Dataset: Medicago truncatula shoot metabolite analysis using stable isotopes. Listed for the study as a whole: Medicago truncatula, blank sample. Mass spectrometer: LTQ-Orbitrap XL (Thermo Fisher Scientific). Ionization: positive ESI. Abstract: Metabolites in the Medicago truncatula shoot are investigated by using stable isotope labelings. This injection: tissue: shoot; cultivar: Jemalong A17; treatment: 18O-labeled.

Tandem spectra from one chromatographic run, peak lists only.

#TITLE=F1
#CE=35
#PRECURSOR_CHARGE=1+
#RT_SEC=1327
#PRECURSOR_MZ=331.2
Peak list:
121.1	1000
123.1	444
127.1	172
139.1	82
149.1	354
167.1	852
169.0	645
187.1	100
271.2	125
310.0	169
311.1	920
312.2	153
313.2	245
314.2	89

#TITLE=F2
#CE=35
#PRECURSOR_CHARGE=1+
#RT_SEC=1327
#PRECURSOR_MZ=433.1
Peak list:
255.2	116
257.2	1000
387.1	26

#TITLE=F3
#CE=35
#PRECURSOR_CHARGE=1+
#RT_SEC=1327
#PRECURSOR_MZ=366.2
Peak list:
167.2	77
186.9	176
327.9	70
329.0	80
330.5	126
331.2	428
334.0	70
343.0	62
347.6	167
348.5	438
349.5	559
350.3	1000
356.0	204
356.9	85

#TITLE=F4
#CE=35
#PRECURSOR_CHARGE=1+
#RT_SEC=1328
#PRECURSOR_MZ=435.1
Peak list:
257.1	1000
258.1	44
259.1	153
389.1	25
391.3	66
417.1	60

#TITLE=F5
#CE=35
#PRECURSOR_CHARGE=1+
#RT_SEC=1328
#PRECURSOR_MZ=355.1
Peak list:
121.2	28
131.1	26
149.1	1000
337.3	75

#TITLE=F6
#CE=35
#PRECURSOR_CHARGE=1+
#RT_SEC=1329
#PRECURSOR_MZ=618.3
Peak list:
258.9	98
273.0	66
291.3	53
294.9	210
303.0	70
308.9	221
320.9	550
338.4	107
339.0	1000
340.0	84
434.8	84
452.8	161
470.7	679
471.8	53

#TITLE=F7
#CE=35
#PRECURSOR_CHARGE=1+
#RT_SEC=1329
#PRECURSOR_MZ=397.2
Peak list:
129.0	319
149.0	665
231.0	108
248.9	294
251.0	98
355.1	118
356.2	141
361.3	109
365.2	90
376.0	100
377.0	264
378.5	265
379.2	1000
387.5	113

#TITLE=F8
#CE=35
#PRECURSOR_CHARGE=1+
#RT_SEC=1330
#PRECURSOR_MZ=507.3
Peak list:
144.1	32
193.1	198
211.1	78
213.1	828
327.2	36
345.2	48
373.1	48
375.0	1000
462.4	42
463.3	85
475.3	48
487.1	78
488.4	44
489.2	101

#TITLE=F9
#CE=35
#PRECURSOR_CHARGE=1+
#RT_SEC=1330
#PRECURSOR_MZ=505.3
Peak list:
191.2	156
211.1	985
293.3	56
372.5	212
373.2	1000
417.2	68
440.6	78
459.3	239
460.4	384
461.4	355
484.4	93
485.3	138
486.4	83
487.4	164

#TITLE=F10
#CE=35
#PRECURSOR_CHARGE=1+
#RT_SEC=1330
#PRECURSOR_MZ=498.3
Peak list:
193.2	265
213.2	583
353.2	344
355.2	1000
356.3	431
435.1	206
453.2	813
454.3	567
461.2	515
462.6	221
466.3	245
478.4	356
480.3	342
481.0	360

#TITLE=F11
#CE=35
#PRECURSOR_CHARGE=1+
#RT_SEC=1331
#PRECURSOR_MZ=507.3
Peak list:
191.1	63
192.6	79
193.2	266
211.0	239
212.2	229
213.1	963
325.0	42
345.0	81
373.0	146
374.1	396
375.1	1000
487.0	83
488.2	50
489.3	39

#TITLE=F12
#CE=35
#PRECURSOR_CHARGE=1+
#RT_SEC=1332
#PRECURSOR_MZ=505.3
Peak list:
191.1	120
211.1	1000
293.3	148
372.5	462
373.2	531
417.4	149
419.5	158
440.6	114
459.3	404
460.3	806
461.3	810
484.4	173
485.3	155
487.3	210

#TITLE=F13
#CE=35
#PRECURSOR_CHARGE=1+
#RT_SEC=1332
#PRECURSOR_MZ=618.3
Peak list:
259.0	121
273.0	99
277.0	77
295.0	249
302.8	91
309.0	146
320.2	143
320.9	715
338.4	243
339.0	1000
434.8	96
453.0	206
470.7	643
600.4	115

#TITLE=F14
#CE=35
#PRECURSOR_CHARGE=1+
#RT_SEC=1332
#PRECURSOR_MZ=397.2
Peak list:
129.0	231
149.0	598
231.1	115
249.0	138
250.9	82
351.1	120
361.3	113
365.3	148
376.5	113
377.2	182
378.4	216
379.1	1000
380.3	132
386.8	116

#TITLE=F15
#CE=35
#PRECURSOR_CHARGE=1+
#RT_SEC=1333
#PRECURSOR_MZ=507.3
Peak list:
144.1	393
193.1	271
194.2	141
212.9	584
214.1	523
374.4	160
375.3	463
376.0	1000
442.4	134
446.3	479
464.4	167
476.1	299
490.3	543
498.2	151

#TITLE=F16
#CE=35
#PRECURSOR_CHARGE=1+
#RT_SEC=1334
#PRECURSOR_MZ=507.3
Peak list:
173.2	36
191.1	64
192.3	53
193.2	296
211.0	228
212.2	204
213.1	1000
325.0	29
345.1	65
355.0	41
373.1	154
374.2	337
375.0	874
487.1	77

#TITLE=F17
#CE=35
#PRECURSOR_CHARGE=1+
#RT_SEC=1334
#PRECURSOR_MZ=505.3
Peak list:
193.0	203
211.0	807
343.2	199
373.0	500
410.2	152
419.5	228
424.4	169
459.3	272
461.5	1000
479.3	146
484.4	203
485.4	160
487.3	329
496.7	172

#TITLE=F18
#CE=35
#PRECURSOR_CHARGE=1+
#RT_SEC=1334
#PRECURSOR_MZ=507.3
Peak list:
144.2	507
193.2	352
213.1	1000
214.1	703
374.4	421
375.2	628
376.1	879
402.2	476
446.4	552
463.3	398
476.0	625
488.2	445
489.2	421
490.2	821

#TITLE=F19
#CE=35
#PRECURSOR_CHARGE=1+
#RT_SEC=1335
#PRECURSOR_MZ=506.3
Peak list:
144.1	602
165.2	137
183.0	121
306.2	94
309.2	123
425.2	90
444.3	531
456.5	91
461.3	96
462.4	209
475.3	186
486.3	109
488.3	1000
497.5	168

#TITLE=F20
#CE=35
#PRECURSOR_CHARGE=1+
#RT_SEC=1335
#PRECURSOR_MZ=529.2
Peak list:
275.1	238
317.2	67
335.2	644
336.4	120
337.2	961
338.1	65
339.4	56
395.3	83
396.5	184
397.3	1000
398.4	80
496.2	100
497.3	106
511.1	69

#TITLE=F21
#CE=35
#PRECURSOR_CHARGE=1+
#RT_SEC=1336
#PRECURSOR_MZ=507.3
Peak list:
173.2	34
191.2	49
192.4	52
193.1	366
211.1	235
212.3	250
213.2	966
344.1	38
345.2	91
355.1	41
373.0	127
374.2	420
375.0	1000
487.0	63

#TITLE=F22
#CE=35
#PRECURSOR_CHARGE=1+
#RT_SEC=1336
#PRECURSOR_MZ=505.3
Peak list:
190.9	159
210.5	214
211.2	682
340.3	99
343.2	125
372.4	260
373.1	1000
459.4	163
460.9	130
461.6	310
479.0	98
484.6	228
485.5	106
487.3	367

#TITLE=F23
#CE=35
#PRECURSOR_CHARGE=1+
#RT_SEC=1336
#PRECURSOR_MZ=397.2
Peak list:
127.1	38
129.0	125
149.0	245
231.0	176
233.2	38
249.1	140
251.0	80
333.3	35
335.2	51
340.9	57
359.1	35
361.1	134
377.0	187
379.0	1000

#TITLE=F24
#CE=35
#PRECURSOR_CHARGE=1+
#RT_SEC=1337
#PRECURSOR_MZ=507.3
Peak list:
193.2	229
213.0	851
214.3	390
375.0	1000
376.0	678
402.5	253
463.4	353
464.3	230
476.3	652
487.2	239
488.3	262
489.3	688
490.4	812
498.7	254

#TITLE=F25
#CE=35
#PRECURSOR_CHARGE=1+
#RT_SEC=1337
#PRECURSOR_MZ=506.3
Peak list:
144.1	457
211.2	215
212.2	312
373.8	444
444.4	592
453.4	198
462.4	242
474.3	267
475.3	1000
483.2	184
486.3	358
488.2	878
489.4	170
497.3	602

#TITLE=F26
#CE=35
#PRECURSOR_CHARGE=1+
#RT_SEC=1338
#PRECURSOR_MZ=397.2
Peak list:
129.1	96
149.2	167
231.0	209
233.1	45
249.0	175
251.1	95
335.1	64
341.1	69
359.0	54
361.1	115
376.3	62
377.0	192
378.4	204
379.1	1000

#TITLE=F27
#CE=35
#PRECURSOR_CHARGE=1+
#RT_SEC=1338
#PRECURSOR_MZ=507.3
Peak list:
193.1	381
211.2	113
213.0	1000
327.3	56
344.7	56
354.9	55
374.9	923
405.1	48
447.1	77
463.4	95
475.5	126
487.0	124
488.1	65
489.2	169

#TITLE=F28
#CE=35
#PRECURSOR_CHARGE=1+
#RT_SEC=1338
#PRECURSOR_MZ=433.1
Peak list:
255.2	125
257.1	1000
389.3	46

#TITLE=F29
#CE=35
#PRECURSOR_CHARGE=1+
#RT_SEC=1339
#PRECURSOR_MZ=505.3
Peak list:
191.1	225
193.2	108
210.5	136
211.1	980
342.3	191
343.1	126
372.9	1000
459.3	126
460.3	116
461.3	258
484.3	107
485.2	135
486.6	112
487.4	262

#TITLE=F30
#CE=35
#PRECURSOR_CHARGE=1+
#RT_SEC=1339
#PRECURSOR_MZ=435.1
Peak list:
257.1	1000
258.1	106
259.1	98
391.2	121
417.2	26

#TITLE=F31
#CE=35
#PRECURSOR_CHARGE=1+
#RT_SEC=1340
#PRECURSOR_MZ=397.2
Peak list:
127.1	38
129.2	78
149.1	132
231.1	213
233.0	53
249.0	231
250.9	129
335.2	60
341.0	75
359.0	72
361.1	128
376.9	256
378.5	452
379.1	1000

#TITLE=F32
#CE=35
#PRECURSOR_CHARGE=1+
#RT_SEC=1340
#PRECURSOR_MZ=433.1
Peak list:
255.2	133
257.2	1000
389.2	47

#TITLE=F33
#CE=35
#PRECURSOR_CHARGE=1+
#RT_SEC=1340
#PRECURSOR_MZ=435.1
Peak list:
257.2	1000
258.1	135
259.2	95
391.1	165
417.1	28

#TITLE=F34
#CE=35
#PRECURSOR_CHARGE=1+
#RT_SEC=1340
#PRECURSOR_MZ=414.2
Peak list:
301.2	86
351.0	22
378.6	50
379.2	54
394.1	30
395.3	82
396.5	361
397.1	1000

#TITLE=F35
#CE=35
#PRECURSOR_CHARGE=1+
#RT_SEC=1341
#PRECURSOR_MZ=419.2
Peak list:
227.2	52
333.4	67
357.4	21
375.3	1000

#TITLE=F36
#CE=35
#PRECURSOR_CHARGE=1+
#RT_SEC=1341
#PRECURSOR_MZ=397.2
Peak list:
127.1	41
129.0	55
149.1	71
231.0	226
233.1	53
249.0	164
251.1	86
335.4	49
341.0	81
359.1	49
361.1	109
376.9	172
378.5	286
379.1	1000

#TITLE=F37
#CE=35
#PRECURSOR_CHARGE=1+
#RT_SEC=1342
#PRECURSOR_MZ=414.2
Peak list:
301.2	40
302.2	21
378.7	27
395.4	41
396.9	1000

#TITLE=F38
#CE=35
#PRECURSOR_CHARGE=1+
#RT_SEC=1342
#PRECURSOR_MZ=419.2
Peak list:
227.1	51
333.3	71
357.4	25
375.3	1000

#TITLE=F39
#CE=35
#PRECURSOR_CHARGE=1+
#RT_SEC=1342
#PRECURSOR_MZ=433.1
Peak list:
255.2	130
257.1	1000
389.3	76

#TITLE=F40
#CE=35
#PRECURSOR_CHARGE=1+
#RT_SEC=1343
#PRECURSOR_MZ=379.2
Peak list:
127.1	459
187.0	95
231.1	1000
233.1	585
239.1	105
251.0	223
297.3	161
317.1	106
323.2	201
335.2	689
341.0	360
342.9	263
358.9	97
361.0	576

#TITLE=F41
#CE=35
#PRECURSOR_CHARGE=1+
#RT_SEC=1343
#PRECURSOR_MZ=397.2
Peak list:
127.0	35
129.1	55
149.0	82
231.0	238
233.1	51
249.0	156
251.2	69
335.3	51
341.0	84
359.1	83
360.9	109
376.9	169
378.4	190
379.0	1000

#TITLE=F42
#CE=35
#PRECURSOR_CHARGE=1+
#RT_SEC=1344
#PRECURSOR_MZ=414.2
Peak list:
301.3	34
379.1	48
395.3	24
396.9	1000

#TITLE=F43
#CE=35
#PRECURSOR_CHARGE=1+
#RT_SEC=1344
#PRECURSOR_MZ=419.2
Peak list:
227.2	56
333.3	74
357.4	28
375.3	1000

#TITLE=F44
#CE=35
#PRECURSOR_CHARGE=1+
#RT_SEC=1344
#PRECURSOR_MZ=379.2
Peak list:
127.0	340
187.0	80
231.0	793
233.1	482
239.2	85
251.0	179
297.3	135
317.2	102
323.2	166
335.2	1000
341.0	263
342.9	215
360.5	138
361.2	360

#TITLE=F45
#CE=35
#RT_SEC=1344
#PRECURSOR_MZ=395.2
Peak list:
129.1	28
231.1	125
249.0	118
309.2	62
341.3	41
349.2	33
351.2	500
353.3	32
359.0	106
375.1	37
376.4	99
377.1	1000
379.1	29
386.2	36

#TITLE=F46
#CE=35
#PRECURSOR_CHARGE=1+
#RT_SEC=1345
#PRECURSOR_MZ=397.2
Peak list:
129.1	49
148.9	66
231.1	219
233.1	52
249.0	141
251.2	59
335.2	55
341.1	68
359.1	51
361.0	77
376.4	46
377.0	117
378.3	164
379.0	1000

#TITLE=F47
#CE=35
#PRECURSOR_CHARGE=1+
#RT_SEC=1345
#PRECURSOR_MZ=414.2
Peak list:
251.0	27
301.2	45
302.2	21
379.2	37
395.3	63
396.9	1000

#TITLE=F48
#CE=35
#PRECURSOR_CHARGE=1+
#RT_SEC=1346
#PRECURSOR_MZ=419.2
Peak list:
227.1	56
333.2	76
357.3	38
375.2	1000

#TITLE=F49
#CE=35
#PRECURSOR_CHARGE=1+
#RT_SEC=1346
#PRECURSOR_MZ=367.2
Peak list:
119.1	63
127.0	48
145.0	77
231.0	239
249.0	1000
307.2	266
317.1	102
323.2	83
325.3	112
331.1	57
335.1	189
347.3	72
349.1	340
350.1	68

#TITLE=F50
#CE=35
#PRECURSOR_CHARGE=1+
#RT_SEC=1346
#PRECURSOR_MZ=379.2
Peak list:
127.1	91
231.1	209
233.1	120
251.1	48
293.3	64
297.3	42
317.2	52
323.1	36
335.2	1000
341.1	72
343.1	59
358.9	40
360.5	36
361.1	113

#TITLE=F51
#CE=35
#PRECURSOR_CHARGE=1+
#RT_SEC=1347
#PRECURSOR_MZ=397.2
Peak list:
127.0	39
129.0	51
148.9	75
231.0	216
233.1	51
249.0	143
251.0	108
335.3	59
341.0	71
359.0	65
361.0	107
376.9	171
378.4	266
379.1	1000

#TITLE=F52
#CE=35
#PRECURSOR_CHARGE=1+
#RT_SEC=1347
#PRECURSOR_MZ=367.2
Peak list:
119.1	55
145.0	88
231.1	298
249.0	1000
285.2	43
307.2	143
317.1	53
323.2	59
325.2	112
331.2	63
335.2	132
347.2	50
349.1	456
350.3	45

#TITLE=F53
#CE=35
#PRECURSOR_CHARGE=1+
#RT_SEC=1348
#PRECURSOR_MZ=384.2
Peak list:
248.5	28
249.1	153
366.0	127
366.8	1000

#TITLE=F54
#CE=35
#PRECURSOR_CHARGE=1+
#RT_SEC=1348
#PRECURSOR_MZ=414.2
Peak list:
249.1	47
301.2	218
302.0	49
325.2	84
368.2	48
369.2	118
370.2	50
379.1	74
393.2	51
394.2	48
395.4	189
396.4	457
397.0	1000
405.0	78

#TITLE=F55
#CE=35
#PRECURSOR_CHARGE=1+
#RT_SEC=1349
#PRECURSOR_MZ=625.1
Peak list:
271.2	482
272.4	105
273.1	1000
274.1	141
447.2	102
448.2	22
449.2	212
450.3	40

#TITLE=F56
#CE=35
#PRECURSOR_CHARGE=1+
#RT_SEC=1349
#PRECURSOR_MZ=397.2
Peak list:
129.1	56
149.0	73
231.1	218
249.0	145
251.2	72
335.2	61
341.2	81
342.9	49
353.1	60
358.9	67
361.1	127
377.0	117
378.4	195
379.1	1000

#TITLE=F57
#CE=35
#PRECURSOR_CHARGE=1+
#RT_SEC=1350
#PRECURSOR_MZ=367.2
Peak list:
119.0	61
127.1	63
145.0	60
213.0	52
231.0	499
248.9	1000
307.3	104
321.3	51
331.0	257
335.1	192
347.3	83
348.4	155
349.0	835
350.4	98

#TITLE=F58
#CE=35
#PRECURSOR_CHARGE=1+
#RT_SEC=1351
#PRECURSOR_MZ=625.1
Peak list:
271.2	505
272.4	119
273.1	1000
274.2	123
447.2	108
448.4	31
449.3	237
450.3	41

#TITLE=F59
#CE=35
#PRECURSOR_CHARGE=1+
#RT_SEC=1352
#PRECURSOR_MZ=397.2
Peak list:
149.0	55
230.9	168
233.1	42
249.2	84
251.1	77
283.2	41
341.1	66
343.3	47
353.1	53
359.1	52
361.0	149
365.1	111
376.6	96
379.0	1000

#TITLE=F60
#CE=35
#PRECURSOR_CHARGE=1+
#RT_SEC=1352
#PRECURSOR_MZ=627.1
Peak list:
271.2	43
273.1	1000
274.2	192
275.2	101
449.1	109
450.2	56
451.2	128
